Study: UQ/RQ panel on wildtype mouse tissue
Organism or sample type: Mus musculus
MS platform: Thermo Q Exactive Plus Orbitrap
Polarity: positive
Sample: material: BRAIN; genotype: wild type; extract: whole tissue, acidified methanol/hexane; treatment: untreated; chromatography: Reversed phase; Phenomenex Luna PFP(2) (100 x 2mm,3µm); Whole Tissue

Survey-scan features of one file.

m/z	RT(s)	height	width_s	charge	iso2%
911.557	78	2.9e4	6	-	-
880.503	79	4.3e4	11	-	-
760.217	79	2.6e4	25	1	-
862.521	79	2.6e4	8	-	-
902.802	79	2.6e4	2	-	-
892.506	79	3.0e4	9	-	-
805.567	79	3.1e4	6	-	-
776.323	79	2.9e4	3	-	-
761.302	79	3.2e4	7	-	-
761.877	79	2.5e4	2	-	-
844.537	79	4.6e4	4	-	-
850.550	79	3.7e4	2	-	-
817.565	79	3.6e4	2	-	-
902.562	79	3.0e4	8	-	-
822.570	79	2.9e4	1	-	-
654.552	79	2.4e4	12	-	-
868.480	79	3.2e4	2	-	-
908.526	79	2.8e4	12	-	-
876.542	79	4.3e4	6	-	-
803.567	79	4.2e4	8	-	-
862.522	80	2.4e4	2	-	-
801.554	80	3.3e4	9	-	-
818.589	80	3.8e4	3	-	-
882.506	80	2.6e4	7	1	-
886.540	80	3.2e4	1	-	-
817.562	80	2.8e4	5	-	-
805.558	80	3.2e4	3	-	-
748.563	81	7.3e4	5	-	-
773.581	81	3.7e4	1	-	-
830.501	82	2.9e4	2	-	-
630.633	82	2.6e4	1	-	-
842.587	82	2.6e4	2	-	-
862.500	82	2.5e4	1	-	-
868.486	82	2.5e4	3	-	-
816.576	82	4.9e4	2	-	-
820.584	82	3.5e4	1	-	-
630.619	82	2.4e4	1	-	-
775.579	83	5.0e4	2	-	-
839.558	83	8.1e4	13	-	-
906.612	83	3.9e4	2	-	-
773.586	83	4.2e4	9	-	-
738.560	83	2.9e4	1	-	-
852.492	83	3.5e4	2	-	-
874.481	83	3.1e4	1	-	-
738.552	84	3.4e4	4	-	-
830.555	84	3.4e4	3	-	-
818.605	84	2.9e4	2	-	-
906.600	84	3.0e4	1	-	-
854.544	84	2.7e4	4	-	-
775.591	85	5.6e4	2	-	-
844.540	85	4.2e4	5	-	-
862.519	85	2.9e4	4	-	-
876.550	85	3.6e4	1	-	-
908.525	85	2.5e4	11	-	-
805.572	85	2.6e4	1	-	-
822.573	85	2.7e4	1	-	-
850.554	86	3.7e4	3	-	-
828.561	86	3.2e4	1	-	-
861.504	86	3.3e4	8	-	-
880.502	86	4.0e4	15	-	-
760.216	86	2.7e4	3	-	-
852.502	86	3.8e4	6	-	-
923.659	87	2.4e4	8	-	-
874.644	87	4.6e4	6	-	-
764.524	87	2.6e4	2	-	-
830.501	87	3.0e4	1	-	-
906.597	87	3.6e4	2	-	-
873.640	87	8.9e4	9	-	-
947.664	87	3.3e4	10	-	-
877.533	87	2.6e4	7	-	-
775.602	88	5.8e4	2	-	-
607.391	88	2.7e4	2	-	-
902.808	88	2.6e4	10	-	-
818.585	88	2.8e4	1	-	-
925.513	88	2.4e4	13	-	-
749.525	88	3.6e4	7	-	-
822.550	88	3.0e4	3	-	-
842.572	88	2.6e4	7	-	-
878.526	88	2.4e4	2	-	-
847.632	88	4.9e4	9	-	-
862.520	88	2.6e4	2	-	-
820.579	89	3.9e4	2	-	-
906.622	89	3.9e4	6	-	-
761.361	89	2.6e4	12	-	-
823.552	89	2.5e4	1	-	-
775.580	89	6.0e4	1	-	-
768.846	89	2.6e4	2	-	-
749.542	89	2.9e4	1	-	-
801.553	89	2.6e4	4	-	-
830.556	90	3.8e4	6	-	-
630.619	90	2.8e4	1	-	-
860.623	90	7.3e4	29	-	-
775.601	90	5.8e4	2	-	-
776.323	90	2.5e4	1	-	-
749.525	90	3.5e4	1	-	-
822.563	90	2.8e4	1	-	-
881.503	90	2.4e4	1	-	-
850.549	90	3.4e4	2	-	-
734.844	91	3.4e4	3	-	-
817.468	91	2.5e4	2	-	-
819.587	91	2.4e4	1	-	-
773.592	91	3.4e4	2	-	-
730.436	91	3.0e4	5	-	-
749.526	91	3.3e4	2	-	-
738.555	91	3.3e4	7	-	-
842.571	91	3.1e4	5	-	-
716.562	91	2.7e4	1	-	-
604.418	91	2.5e4	1	-	-
620.343	92	2.7e4	3	-	-
816.703	92	5.6e4	18	-	-
889.583	92	4.5e4	16	-	-
892.507	92	2.8e4	9	-	-
600.355	92	2.5e4	3	-	-
882.511	92	2.5e4	3	-	-
740.523	92	3.9e4	9	-	-
886.546	92	3.2e4	12	-	-
839.534	92	8.5e4	1	-	-
861.627	92	4.5e4	27	-	-
852.500	92	3.8e4	1	1	-
839.558	93	7.8e4	5	-	-
749.543	93	3.1e4	4	-	-
804.573	93	5.7e4	1	-	-
850.785	93	2.5e4	10	-	-
906.596	93	3.3e4	5	-	-
748.578	93	7.5e4	13	-	-
874.497	93	4.2e4	10	-	-
773.445	93	4.3e4	1	-	-
850.548	93	4.1e4	2	-	-
713.445	93	3.7e4	1	-	-
817.463	93	2.7e4	1	-	-
862.520	94	2.8e4	5	-	-
822.569	94	3.3e4	2	-	-
902.563	94	2.5e4	1	-	-
873.780	94	2.8e4	9	-	-
879.735	94	5.9e4	13	-	-
760.216	94	3.1e4	17	-	-
886.788	94	3.0e4	19	-	-
881.511	95	2.4e4	5	-	-
852.500	95	3.8e4	6	-	-
886.536	95	3.6e4	3	-	-
676.528	95	3.7e4	66	-	-
912.550	95	2.5e4	4	-	-
848.548	95	2.6e4	2	-	-
776.323	95	2.5e4	1	-	-
823.542	95	2.5e4	1	-	-
862.525	95	3.1e4	1	-	-
882.502	95	3.0e4	3	-	-
846.536	95	3.0e4	2	-	-
842.564	95	2.9e4	3	-	-
784.047	95	2.4e4	1	-	-
816.557	96	6.4e4	1	-	-
859.764	96	4.5e4	16	-	-
773.570	96	4.2e4	2	-	-
604.415	96	3.2e4	10	-	-
878.545	96	2.6e4	2	-	-
864.539	96	2.5e4	2	-	-
851.540	96	2.4e4	4	-	-
765.549	96	2.4e4	1	-	-
830.732	96	3.3e4	18	-	-
816.569	96	5.6e4	1	1	-
886.544	96	3.6e4	2	-	-
705.562	96	3.3e4	1	-	-
796.055	96	2.4e4	1	-	-
902.574	96	3.6e4	1	-	-
842.583	96	3.4e4	2	-	-
775.555	97	6.7e4	2	-	-
823.552	97	3.1e4	2	-	-
749.536	97	2.8e4	1	-	-
738.562	97	2.8e4	2	-	-
784.055	97	2.8e4	1	-	-
826.569	97	2.7e4	3	-	-
657.202	97	3.6e4	7	-	-
617.179	97	7.8e4	11	1	-
818.534	98	5.0e4	1	-	-
738.553	98	2.7e4	2	-	-
861.511	98	5.8e4	5	-	-
842.578	98	3.7e4	3	-	-
734.844	98	3.4e4	5	-	-
784.048	98	2.9e4	2	-	-
760.877	98	5.3e4	1	-	-
847.527	98	3.0e4	2	-	-
825.555	98	3.0e4	2	-	-
858.748	98	7.0e4	16	-	-
884.777	98	5.4e4	12	-	-
889.568	98	4.1e4	2	-	-
632.637	98	3.8e4	15	-	-
903.572	98	3.3e4	4	-	-
773.579	98	4.6e4	4	-	-
848.762	98	4.3e4	8	-	-
902.808	98	3.6e4	14	-	-
864.542	98	2.5e4	4	-	-
600.513	99	4.0e4	14	-	-
872.553	99	3.2e4	11	-	-
863.515	99	3.1e4	6	-	-
819.535	99	3.3e4	2	-	-
906.599	99	2.7e4	1	-	-
775.548	99	7.8e4	4	-	-
630.631	99	5.7e4	12	-	-
823.541	99	3.5e4	3	-	-
874.488	99	3.7e4	6	-	-
